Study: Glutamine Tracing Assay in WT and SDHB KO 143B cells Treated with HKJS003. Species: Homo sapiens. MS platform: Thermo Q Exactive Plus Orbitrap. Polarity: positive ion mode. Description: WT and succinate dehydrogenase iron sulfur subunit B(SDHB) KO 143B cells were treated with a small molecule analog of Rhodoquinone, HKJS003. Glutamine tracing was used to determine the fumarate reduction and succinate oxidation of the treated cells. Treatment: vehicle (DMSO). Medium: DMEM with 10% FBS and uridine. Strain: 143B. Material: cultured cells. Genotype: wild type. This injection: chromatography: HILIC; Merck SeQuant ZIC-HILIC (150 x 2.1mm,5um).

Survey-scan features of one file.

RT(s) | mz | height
736 | 74.088 | 3.9e4
736 | 223.118 | 3.7e4
737 | 160.076 | 1.5e5
737 | 355.155 | 1.0e5
737 | 150.027 | 3.9e4
738 | 139.050 | 6.1e4
738 | 289.041 | 5.7e4
738 | 239.201 | 5.4e4
738 | 87.094 | 3.8e4
738 | 133.080 | 3.4e4
740 | 209.075 | 1.2e5
740 | 250.051 | 8.2e4
740 | 289.054 | 7.1e4
740 | 95.050 | 6.3e4
740 | 177.102 | 5.1e4
740 | 105.070 | 4.9e4
740 | 151.112 | 4.5e4
740 | 212.106 | 4.2e4
740 | 85.065 | 3.4e4
740 | 181.031 | 3.2e4
741 | 74.104 | 6.6e4
741 | 249.067 | 6.0e4
741 | 182.154 | 5.5e4
741 | 203.223 | 5.2e4
741 | 171.157 | 5.0e4
741 | 73.029 | 4.4e4
741 | 167.082 | 4.2e4
741 | 165.049 | 3.6e4
743 | 181.015 | 4.3e4
743 | 138.055 | 4.3e4
744 | 169.095 | 3.5e5
744 | 358.201 | 2.9e5
744 | 210.109 | 1.5e5
744 | 275.208 | 1.1e5
744 | 311.036 | 8.5e4
744 | 173.129 | 5.5e4
744 | 234.185 | 5.3e4
744 | 170.154 | 4.9e4
744 | 259.191 | 3.7e4
744 | 160.984 | 3.3e4
746 | 251.135 | 9.5e4
746 | 231.069 | 7.2e4
746 | 267.059 | 7.1e4
746 | 315.188 | 6.9e4
746 | 337.170 | 5.0e4
746 | 245.057 | 4.1e4
747 | 148.110 | 1.2e5
747 | 196.133 | 5.0e4
747 | 761.221 | 4.8e4
747 | 165.128 | 4.1e4
749 | 304.067 | 1.3e5
749 | 328.091 | 6.4e4
749 | 244.059 | 6.1e4
749 | 89.108 | 5.0e4
749 | 170.093 | 4.8e4
749 | 226.086 | 4.6e4
749 | 350.072 | 4.1e4
750 | 137.065 | 3.1e5
750 | 366.041 | 1.6e5
750 | 130.155 | 1.1e5
750 | 360.033 | 1.0e5
750 | 147.119 | 8.1e4
750 | 468.183 | 6.9e4
750 | 349.076 | 6.4e4
750 | 222.112 | 4.2e4
751 | 367.135 | 3.2e5
751 | 130.154 | 1.3e5
751 | 331.107 | 6.4e4
751 | 388.023 | 4.9e4
751 | 225.149 | 4.2e4
751 | 394.353 | 4.1e4
751 | 157.080 | 4.0e4
751 | 214.180 | 3.4e4
751 | 186.185 | 3.4e4
751 | 140.143 | 3.4e4
753 | 327.094 | 1.1e5
753 | 119.086 | 7.9e4
753 | 219.190 | 4.0e4
754 | 137.053 | 7.4e4
754 | 154.134 | 4.7e4
754 | 117.111 | 4.6e4
756 | 137.059 | 1.0e5
756 | 303.214 | 6.8e4
756 | 239.164 | 5.4e4
756 | 166.098 | 5.4e4
757 | 137.063 | 1.3e5
757 | 126.078 | 6.2e4
757 | 131.082 | 5.2e4
757 | 106.066 | 5.0e4
759 | 139.075 | 2.1e5
759 | 255.098 | 1.6e5
759 | 168.077 | 4.6e4
759 | 197.129 | 4.3e4
759 | 267.232 | 4.2e4
759 | 158.158 | 3.8e4
760 | 119.086 | 1.0e5
760 | 93.057 | 8.5e4
760 | 133.099 | 8.3e4
760 | 160.097 | 5.8e4
760 | 178.036 | 5.4e4
